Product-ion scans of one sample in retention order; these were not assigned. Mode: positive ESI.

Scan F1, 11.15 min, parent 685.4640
86.100 (76), 154.156 (6), 183.118 (14), 185.169 (10), 199.186 (100), 200.190 (8), 201.129 (48), 202.132 (6), 213.166 (11), 215.109 (9), 227.182 (45), 229.124 (15), 245.194 (10), 253.229 (6), 267.249 (12), 295.241 (6), 296.206 (7), 328.196 (17), 329.196 (5), 342.211 (6), 343.207 (5), 396.246 (5)

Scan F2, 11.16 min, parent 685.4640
86.100 (91), 154.162 (10), 183.119 (14), 185.168 (22), 199.185 (100), 200.190 (15), 201.131 (55), 213.169 (12), 215.108 (11), 227.181 (71), 228.185 (6), 229.123 (17), 245.192 (5), 253.234 (9), 267.250 (14), 328.192 (21), 342.214 (12), 395.277 (5), 441.285 (5)

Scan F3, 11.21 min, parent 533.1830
72.084 (4), 96.085 (9), 98.100 (4), 101.063 (6), 114.096 (6), 252.961 (5), 291.974 (5), 292.982 (23), 293.988 (8), 305.990 (13), 320.006 (5), 334.019 (5), 350.088 (12), 374.088 (5), 376.070 (70), 377.071 (11), 378.070 (7), 392.102 (100), 393.103 (18), 394.098 (11), 429.132 (7), 434.114 (5)

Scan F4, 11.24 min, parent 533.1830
96.085 (10), 101.064 (7), 114.096 (5), 252.960 (5), 266.981 (5), 291.973 (5), 292.981 (21), 293.989 (8), 305.990 (15), 306.996 (6), 334.022 (5), 350.089 (13), 374.088 (7), 376.070 (74), 377.072 (12), 378.066 (10), 392.101 (100), 393.103 (19), 394.098 (12), 416.101 (4), 429.133 (9), 434.111 (5)

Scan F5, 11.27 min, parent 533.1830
96.085 (7), 101.064 (5), 114.096 (5), 224.967 (4), 266.978 (4), 291.973 (4), 292.982 (18), 293.987 (8), 305.991 (12), 350.089 (14), 374.088 (5), 376.069 (66), 377.072 (11), 378.067 (7), 392.100 (100), 393.104 (19), 394.097 (11), 429.133 (6), 434.115 (4)

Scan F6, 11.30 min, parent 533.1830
96.084 (8), 98.099 (4), 101.063 (6), 114.095 (5), 141.982 (4), 266.979 (6), 291.975 (7), 292.982 (17), 293.986 (8), 305.990 (11), 320.005 (5), 350.091 (12), 374.092 (5), 376.070 (64), 377.072 (10), 378.067 (7), 392.101 (100), 393.105 (20), 394.096 (11), 429.133 (9), 434.113 (4)

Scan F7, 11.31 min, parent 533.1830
96.085 (10), 98.101 (5), 101.063 (5), 114.096 (4), 224.968 (4), 291.972 (7), 292.980 (21), 293.987 (5), 305.989 (12), 334.020 (5), 350.088 (12), 374.091 (6), 376.069 (63), 377.071 (11), 378.067 (7), 392.101 (100), 393.103 (18), 394.099 (13), 429.135 (8), 434.110 (4)

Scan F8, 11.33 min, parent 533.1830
96.085 (11), 101.064 (6), 114.096 (5), 224.966 (4), 252.961 (6), 266.979 (4), 291.976 (7), 292.982 (18), 293.988 (6), 305.989 (13), 306.996 (5), 320.003 (5), 350.088 (15), 374.090 (7), 376.070 (66), 377.071 (11), 378.065 (6), 392.101 (100), 393.105 (15), 394.095 (11), 429.135 (9), 434.116 (5)

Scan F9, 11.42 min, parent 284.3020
72.048 (11), 73.053 (1), 81.073 (1), 85.105 (1), 87.072 (2), 88.080 (1), 95.088 (3), 100.079 (10), 102.095 (9), 114.096 (2), 116.110 (19), 117.113 (1), 130.128 (6), 131.131 (1), 144.142 (1), 158.160 (1), 284.303 (100)

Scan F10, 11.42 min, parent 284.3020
67.058 (1), 71.089 (1), 72.047 (11), 73.052 (1), 81.074 (1), 83.086 (1), 85.105 (1), 88.078 (1), 95.090 (2), 97.103 (1), 100.080 (6), 102.095 (11), 114.097 (2), 116.112 (16), 128.114 (1), 130.127 (6), 131.126 (1), 144.147 (1), 158.159 (1), 228.244 (1), 284.302 (100)

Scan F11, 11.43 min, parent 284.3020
71.090 (1), 72.048 (13), 87.072 (2), 95.090 (2), 100.080 (8), 102.095 (12), 114.098 (1), 116.111 (20), 117.116 (1), 128.111 (1), 130.126 (7), 144.143 (2), 284.301 (100)

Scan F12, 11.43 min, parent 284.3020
71.089 (1), 72.048 (11), 81.073 (1), 85.104 (1), 87.072 (1), 95.090 (2), 100.079 (8), 102.095 (10), 114.096 (2), 116.111 (17), 117.111 (1), 130.127 (7), 142.128 (1), 144.142 (3), 186.190 (1), 284.302 (100)

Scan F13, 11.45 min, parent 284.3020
57.073 (1), 72.048 (15), 81.074 (1), 85.104 (2), 87.071 (2), 95.089 (2), 100.079 (11), 101.085 (1), 102.095 (12), 114.095 (2), 116.111 (19), 117.116 (1), 130.127 (7), 144.143 (1), 158.159 (1), 284.303 (100)

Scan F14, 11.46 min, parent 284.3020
67.056 (1), 71.089 (1), 72.048 (15), 85.105 (2), 87.071 (1), 88.079 (1), 95.089 (2), 100.080 (9), 101.084 (1), 102.095 (11), 114.095 (2), 116.111 (21), 117.114 (1), 130.128 (7), 144.143 (3), 284.302 (100)

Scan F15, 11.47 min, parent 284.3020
71.088 (1), 72.048 (14), 81.074 (1), 85.104 (1), 95.089 (2), 100.079 (8), 101.084 (1), 102.096 (12), 114.094 (1), 116.111 (20), 117.114 (1), 130.127 (9), 144.142 (2), 158.158 (1), 284.303 (100)

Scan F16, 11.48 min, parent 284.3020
67.057 (1), 71.089 (1), 72.048 (13), 88.081 (1), 95.090 (1), 100.080 (7), 102.095 (9), 114.095 (1), 116.111 (21), 117.114 (1), 130.128 (8), 144.141 (2), 284.302 (100)

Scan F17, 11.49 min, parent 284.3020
57.072 (1), 72.048 (14), 81.074 (1), 85.105 (1), 87.068 (1), 95.089 (2), 100.079 (9), 102.095 (9), 114.095 (2), 116.112 (15), 117.112 (1), 130.128 (7), 144.143 (4), 158.159 (1), 284.302 (100)

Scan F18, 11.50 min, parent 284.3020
72.048 (10), 81.072 (1), 85.108 (1), 87.071 (2), 88.079 (2), 95.088 (1), 100.080 (8), 101.084 (1), 102.094 (11), 114.095 (1), 116.112 (17), 130.126 (7), 144.145 (2), 158.158 (1), 284.302 (100)

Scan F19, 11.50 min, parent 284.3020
71.052 (1), 71.090 (1), 72.048 (13), 85.105 (1), 87.069 (1), 88.080 (1), 93.066 (1), 100.080 (6), 101.084 (1), 102.095 (9), 114.096 (1), 116.111 (16), 128.112 (1), 130.128 (7), 144.142 (2), 284.302 (100)

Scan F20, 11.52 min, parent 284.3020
65.040 (1), 71.089 (2), 72.048 (13), 88.078 (1), 93.069 (1), 100.079 (3), 102.095 (8), 106.090 (1), 107.093 (1), 109.099 (1), 114.095 (2), 116.111 (13), 130.065 (1), 130.127 (4), 134.074 (1), 142.130 (1), 144.141 (2), 156.141 (1), 158.108 (1), 158.161 (1), 284.302 (100)

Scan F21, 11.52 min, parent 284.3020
67.058 (1), 70.069 (1), 71.086 (1), 72.048 (8), 79.056 (1), 85.105 (1), 88.079 (2), 100.079 (8), 102.095 (6), 114.091 (1), 116.111 (12), 117.118 (1), 128.110 (1), 130.126 (4), 142.129 (1), 144.057 (1), 144.146 (2), 149.070 (1), 158.165 (1), 168.098 (1), 200.209 (1), 284.302 (100)

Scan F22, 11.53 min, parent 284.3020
57.074 (2), 72.048 (15), 83.097 (2), 85.104 (2), 87.071 (2), 88.080 (4), 93.072 (2), 95.089 (2), 100.080 (14), 101.084 (2), 102.095 (18), 103.057 (2), 106.090 (2), 116.112 (17), 130.128 (13), 141.074 (2), 142.133 (2), 144.092 (2), 171.132 (2), 195.069 (2), 222.115 (2), 284.302 (100)

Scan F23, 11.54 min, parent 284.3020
67.058 (2), 70.068 (5), 71.089 (2), 72.048 (8), 83.090 (2), 88.078 (2), 95.089 (2), 100.073 (1), 100.081 (8), 101.084 (2), 102.097 (4), 103.060 (2), 105.072 (2), 106.090 (3), 109.107 (2), 116.113 (18), 121.108 (1), 130.127 (5), 142.067 (2), 144.146 (1), 145.109 (1), 284.302 (100)

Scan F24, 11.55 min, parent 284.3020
70.067 (2), 71.091 (2), 72.050 (11), 79.060 (2), 87.074 (2), 88.081 (4), 95.087 (4), 100.080 (13), 102.097 (7), 103.904 (2), 106.085 (2), 106.096 (2), 109.103 (2), 116.065 (2), 116.112 (21), 130.126 (5), 145.143 (3), 169.106 (4), 185.137 (2), 257.164 (2), 279.986 (2), 284.303 (100)

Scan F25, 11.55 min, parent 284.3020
70.070 (3), 72.046 (15), 72.053 (4), 73.012 (2), 81.072 (5), 85.027 (3), 85.106 (3), 87.071 (2), 88.080 (7), 95.089 (2), 100.080 (8), 102.093 (18), 106.092 (8), 114.094 (5), 116.113 (11), 130.126 (11), 135.034 (4), 144.143 (2), 169.108 (3), 184.959 (6), 185.122 (3), 284.303 (100)

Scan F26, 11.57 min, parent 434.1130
141.982 (15), 165.982 (5), 183.994 (6), 224.967 (8), 248.969 (5), 266.979 (13), 291.000 (5), 291.977 (4), 292.982 (12), 293.988 (4), 305.993 (8), 306.997 (7), 350.089 (20), 374.089 (14), 376.071 (19), 392.101 (100), 393.104 (22), 394.098 (13)

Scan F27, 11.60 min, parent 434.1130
141.983 (14), 165.983 (5), 183.995 (6), 224.968 (9), 248.967 (6), 266.979 (15), 291.002 (4), 292.982 (12), 293.988 (6), 305.989 (8), 306.997 (8), 320.006 (5), 350.090 (20), 374.090 (17), 376.071 (19), 392.101 (100), 393.104 (23), 394.098 (12)

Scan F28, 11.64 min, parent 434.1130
141.983 (15), 165.982 (5), 183.994 (5), 224.967 (10), 248.968 (6), 252.961 (4), 266.979 (15), 292.984 (13), 305.991 (8), 306.997 (9), 350.089 (20), 374.090 (16), 376.071 (20), 392.101 (100), 393.104 (21), 394.099 (12)

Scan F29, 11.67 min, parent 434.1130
141.983 (18), 165.982 (4), 183.994 (6), 224.967 (10), 248.968 (6), 266.979 (16), 292.982 (12), 293.989 (4), 305.991 (9), 306.998 (8), 320.006 (4), 350.089 (23), 374.091 (16), 376.071 (21), 392.101 (100), 393.104 (20), 394.097 (12)

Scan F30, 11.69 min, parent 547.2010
69.074 (4), 86.100 (12), 110.101 (9), 112.116 (5), 115.079 (5), 128.112 (7), 291.972 (5), 292.981 (19), 293.987 (9), 305.990 (14), 334.022 (4), 350.088 (11), 374.092 (6), 376.069 (76), 377.073 (12), 378.069 (8), 392.101 (100), 393.102 (19), 394.098 (13), 416.103 (4), 429.133 (10), 434.113 (6)

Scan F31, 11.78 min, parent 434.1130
98.010 (4), 141.983 (19), 165.982 (5), 183.994 (5), 224.968 (11), 248.968 (8), 266.979 (16), 291.002 (4), 291.975 (5), 292.982 (13), 293.987 (5), 305.991 (7), 306.998 (9), 350.089 (23), 374.090 (16), 376.072 (17), 377.071 (4), 392.101 (100), 393.104 (24), 394.099 (12)

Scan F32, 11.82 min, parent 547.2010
86.100 (11), 110.101 (7), 252.962 (6), 291.974 (9), 292.982 (29), 293.987 (11), 305.990 (20), 306.994 (5), 320.006 (6), 334.022 (6), 350.089 (18), 374.089 (7), 376.070 (89), 377.073 (17), 378.068 (11), 392.100 (100), 393.104 (23), 394.096 (15), 406.116 (6), 416.101 (6), 429.132 (5), 434.112 (6)

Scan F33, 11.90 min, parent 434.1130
141.983 (17), 165.983 (5), 183.994 (5), 224.967 (9), 248.967 (6), 266.979 (17), 291.001 (5), 292.983 (14), 293.988 (6), 305.992 (7), 306.998 (8), 320.006 (5), 350.089 (21), 374.090 (16), 376.071 (19), 392.101 (100), 393.103 (25), 394.099 (12)

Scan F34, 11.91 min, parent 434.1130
141.983 (17), 165.982 (5), 183.994 (4), 224.967 (8), 248.967 (7), 266.979 (16), 291.001 (5), 292.982 (13), 293.986 (5), 305.990 (7), 306.998 (8), 350.089 (21), 374.089 (15), 376.071 (19), 392.101 (100), 393.104 (20), 394.098 (13)

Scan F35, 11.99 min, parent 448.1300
141.983 (10), 183.994 (5), 224.967 (5), 248.968 (5), 266.979 (10), 292.983 (8), 305.990 (8), 306.996 (5), 320.007 (4), 364.104 (14), 388.107 (11), 390.086 (12), 406.117 (100), 407.118 (20), 408.115 (11)

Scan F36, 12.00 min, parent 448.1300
141.983 (10), 224.966 (6), 248.969 (5), 252.964 (4), 266.980 (13), 292.985 (10), 305.992 (8), 306.996 (6), 320.006 (6), 334.023 (5), 364.105 (18), 388.107 (11), 390.087 (14), 406.117 (100), 407.121 (20), 408.115 (14)

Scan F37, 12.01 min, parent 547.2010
96.085 (9), 101.063 (6), 114.095 (6), 291.976 (6), 292.982 (20), 293.986 (8), 305.990 (18), 320.006 (6), 334.022 (12), 348.038 (8), 364.105 (13), 376.069 (7), 388.105 (6), 390.086 (59), 391.089 (11), 392.095 (19), 406.117 (100), 407.119 (23), 408.114 (12), 430.118 (5), 443.149 (11), 448.129 (6)

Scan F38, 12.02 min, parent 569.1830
190.058 (14), 286.969 (17), 299.978 (16), 379.023 (16), 388.072 (14), 390.088 (20), 414.085 (26), 426.079 (26), 427.202 (37), 428.098 (61), 452.101 (26), 453.095 (21), 454.115 (100), 455.123 (14), 467.109 (98), 468.125 (18), 469.119 (22), 482.141 (16), 483.181 (46), 507.179 (58), 525.189 (83), 526.194 (27)

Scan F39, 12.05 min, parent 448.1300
141.982 (10), 183.996 (5), 224.968 (5), 266.980 (12), 292.983 (7), 305.991 (8), 306.997 (8), 320.006 (6), 364.105 (14), 388.105 (13), 390.085 (16), 406.117 (100), 407.120 (21), 408.116 (13)

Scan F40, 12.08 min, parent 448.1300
141.982 (11), 224.967 (6), 248.967 (4), 252.964 (4), 266.978 (13), 292.982 (12), 305.989 (8), 306.995 (6), 320.006 (7), 364.105 (18), 388.107 (12), 390.087 (17), 406.117 (100), 407.120 (23), 408.115 (14)

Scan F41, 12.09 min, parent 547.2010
96.085 (8), 101.063 (5), 114.095 (5), 252.963 (4), 291.975 (6), 292.982 (18), 293.988 (6), 305.990 (16), 320.005 (5), 334.021 (9), 348.038 (7), 364.107 (9), 376.071 (9), 390.085 (53), 391.088 (8), 392.094 (19), 406.117 (100), 407.119 (19), 408.116 (12), 443.148 (8), 448.127 (5)

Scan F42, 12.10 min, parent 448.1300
141.983 (10), 224.968 (6), 266.980 (11), 292.983 (9), 305.991 (8), 306.996 (8), 320.007 (5), 364.107 (15), 388.107 (12), 390.088 (16), 406.117 (100), 407.120 (23), 408.113 (13)

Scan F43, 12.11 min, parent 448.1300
141.983 (10), 183.995 (4), 224.966 (6), 248.968 (4), 266.978 (13), 292.983 (11), 305.991 (6), 306.998 (7), 320.007 (6), 334.023 (4), 364.105 (17), 388.105 (13), 390.087 (14), 406.117 (100), 407.120 (24), 408.116 (15)

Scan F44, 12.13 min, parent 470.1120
69.072 (2), 79.059 (3), 95.084 (5), 99.093 (2), 112.023 (2), 116.056 (21), 128.147 (5), 152.045 (2), 172.119 (13), 207.099 (2), 241.167 (3), 290.179 (2), 292.982 (4), 306.285 (7), 349.141 (2), 376.075 (2), 385.985 (2), 391.090 (2), 424.302 (2), 429.146 (6), 452.108 (2), 470.111 (100)

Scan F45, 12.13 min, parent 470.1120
83.092 (2), 95.092 (2), 116.058 (9), 119.090 (2), 165.097 (3), 172.121 (9), 173.127 (4), 206.165 (3), 252.960 (5), 261.151 (2), 274.957 (3), 305.990 (2), 309.064 (3), 348.058 (2), 362.056 (2), 376.068 (4), 388.103 (2), 390.085 (3), 428.106 (2), 428.178 (2), 430.133 (2), 470.111 (100)

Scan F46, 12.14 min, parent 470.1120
81.082 (2), 86.103 (2), 88.077 (3), 96.082 (4), 98.068 (2), 103.041 (2), 116.057 (9), 119.088 (4), 141.988 (4), 144.086 (4), 165.076 (3), 165.098 (3), 172.123 (7), 207.100 (2), 231.117 (3), 266.019 (3), 288.085 (7), 292.981 (3), 327.231 (3), 334.026 (3), 400.330 (3), 470.110 (100)

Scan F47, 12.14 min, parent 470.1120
59.993 (2), 79.055 (2), 93.063 (5), 95.088 (2), 111.080 (4), 116.055 (10), 131.062 (2), 143.086 (2), 158.107 (2), 165.096 (6), 172.120 (10), 183.113 (2), 214.830 (3), 293.990 (2), 306.282 (3), 312.968 (3), 390.081 (2), 415.158 (3), 422.131 (2), 428.098 (3), 429.134 (2), 470.110 (100)

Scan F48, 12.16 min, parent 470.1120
79.060 (2), 80.055 (6), 88.079 (8), 91.065 (2), 93.074 (7), 116.056 (11), 122.099 (2), 135.051 (2), 137.103 (3), 165.095 (2), 172.117 (8), 181.996 (2), 207.111 (4), 220.041 (3), 306.273 (3), 334.027 (2), 349.061 (3), 376.109 (2), 402.002 (2), 406.395 (2), 426.150 (2), 470.111 (100)

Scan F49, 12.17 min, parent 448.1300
141.983 (12), 183.994 (5), 224.967 (9), 248.967 (4), 266.979 (14), 292.983 (11), 305.991 (7), 306.997 (8), 320.006 (7), 334.022 (4), 364.105 (19), 388.106 (15), 390.087 (15), 406.117 (100), 407.120 (23), 408.114 (14)

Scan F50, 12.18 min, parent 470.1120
81.069 (2), 116.057 (8), 130.059 (2), 138.138 (2), 163.149 (2), 165.074 (2), 165.094 (6), 172.120 (7), 190.070 (5), 223.150 (2), 229.120 (2), 245.099 (2), 292.339 (2), 292.982 (5), 293.985 (2), 334.009 (2), 356.093 (2), 385.099 (2), 388.029 (1), 390.085 (4), 428.106 (2), 470.111 (100)

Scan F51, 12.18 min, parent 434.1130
141.982 (14), 183.994 (5), 224.967 (9), 248.967 (5), 266.979 (15), 291.000 (4), 292.982 (12), 305.992 (7), 306.998 (8), 350.089 (17), 374.090 (17), 376.070 (19), 392.101 (100), 393.104 (21), 394.098 (13)

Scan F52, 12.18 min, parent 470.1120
88.080 (4), 93.071 (3), 98.067 (2), 116.054 (6), 128.142 (1), 135.120 (1), 147.084 (2), 147.125 (2), 159.125 (2), 165.108 (1), 166.975 (1), 169.976 (1), 172.116 (3), 207.103 (3), 212.091 (2), 291.980 (4), 305.987 (2), 333.275 (1), 388.106 (2), 390.087 (3), 432.163 (3), 470.112 (100)

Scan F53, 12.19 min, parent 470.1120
81.073 (2), 100.078 (2), 115.066 (2), 116.056 (6), 116.076 (2), 137.143 (2), 138.119 (2), 159.109 (2), 169.116 (2), 172.124 (7), 183.130 (2), 222.116 (3), 263.004 (2), 293.020 (2), 305.990 (3), 306.115 (2), 307.105 (2), 358.071 (3), 377.044 (3), 406.099 (5), 430.116 (2), 470.110 (100)

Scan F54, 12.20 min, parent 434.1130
141.983 (12), 165.984 (4), 224.966 (8), 248.968 (4), 266.978 (14), 291.003 (4), 292.981 (13), 305.992 (5), 306.998 (9), 320.008 (5), 350.089 (18), 374.089 (16), 376.070 (17), 392.101 (100), 393.104 (16), 394.097 (11)

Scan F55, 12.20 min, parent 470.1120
81.073 (3), 91.054 (1), 107.045 (1), 114.092 (2), 116.054 (5), 169.058 (2), 172.122 (6), 195.122 (2), 207.123 (2), 250.973 (2), 264.991 (2), 312.032 (1), 313.019 (3), 344.017 (2), 388.106 (2), 390.081 (2), 415.314 (2), 418.837 (3), 428.099 (2), 432.173 (2), 433.162 (2), 470.111 (100)

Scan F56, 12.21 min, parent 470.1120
82.077 (1), 83.093 (2), 93.070 (1), 100.079 (2), 105.074 (1), 111.123 (2), 116.057 (6), 121.102 (1), 167.992 (2), 172.118 (4), 173.131 (2), 209.144 (2), 293.996 (2), 339.858 (1), 384.013 (2), 392.071 (1), 428.102 (2), 430.069 (1), 431.108 (1), 432.173 (3), 448.190 (4), 470.111 (100)

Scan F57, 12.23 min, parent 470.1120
88.078 (1), 95.087 (2), 116.059 (13), 131.097 (2), 137.139 (1), 144.082 (2), 147.115 (1), 172.122 (3), 180.073 (3), 292.084 (2), 306.002 (1), 314.022 (1), 346.660 (1), 404.934 (2), 429.111 (2), 432.173 (1), 435.270 (2), 438.097 (2), 444.124 (2), 452.094 (2), 452.127 (1), 470.112 (100)

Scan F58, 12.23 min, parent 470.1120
70.070 (2), 86.102 (1), 109.105 (2), 116.058 (5), 129.073 (2), 153.988 (1), 155.080 (1), 159.120 (2), 165.094 (2), 172.119 (3), 173.116 (2), 265.198 (4), 291.970 (1), 292.971 (3), 377.200 (1), 388.095 (2), 397.268 (2), 410.293 (1), 417.459 (1), 429.110 (1), 429.142 (1), 470.109 (100)

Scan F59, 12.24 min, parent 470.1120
116.055 (3), 119.084 (2), 165.062 (1), 171.968 (2), 172.118 (1), 173.118 (1), 206.993 (1), 247.929 (1), 291.972 (1), 292.987 (1), 311.143 (2), 320.039 (2), 343.983 (2), 387.090 (1), 390.077 (1), 396.992 (2), 406.115 (1), 428.096 (1), 429.103 (2), 449.179 (1), 466.537 (1), 470.109 (100)

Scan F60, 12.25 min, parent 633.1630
178.128 (2), 192.149 (1), 209.037 (1), 252.967 (1), 269.003 (2), 269.998 (1), 271.002 (1), 283.050 (1), 291.979 (1), 292.978 (1), 305.999 (2), 376.048 (1), 376.071 (4), 377.068 (1), 378.061 (3), 406.112 (2), 432.137 (1), 443.085 (2), 444.082 (1), 456.095 (1), 518.109 (2), 633.164 (100)

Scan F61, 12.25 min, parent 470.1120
77.044 (2), 88.070 (2), 88.079 (4), 116.058 (4), 124.014 (2), 125.046 (1), 130.069 (1), 169.103 (2), 172.119 (3), 197.133 (1), 276.119 (1), 292.983 (1), 302.223 (1), 350.143 (1), 361.119 (1), 376.066 (1), 390.083 (2), 398.134 (1), 428.109 (1), 434.855 (1), 448.159 (1), 470.112 (100)

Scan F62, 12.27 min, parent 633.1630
118.068 (2), 136.114 (2), 185.108 (5), 192.148 (4), 240.128 (2), 271.009 (2), 283.048 (2), 291.965 (2), 292.984 (3), 364.103 (3), 374.136 (2), 376.065 (11), 377.071 (2), 390.089 (6), 406.119 (4), 408.110 (3), 442.071 (4), 448.101 (3), 512.053 (3), 549.243 (3), 574.199 (4), 633.165 (100)

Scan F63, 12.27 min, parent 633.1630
81.069 (3), 91.059 (3), 131.087 (3), 134.099 (3), 153.124 (3), 229.104 (3), 269.006 (3), 292.972 (3), 293.990 (3), 306.993 (4), 334.028 (3), 338.332 (3), 376.067 (15), 377.089 (3), 390.087 (7), 391.086 (3), 406.112 (5), 432.132 (3), 446.155 (4), 474.357 (4), 530.159 (3), 633.168 (100)
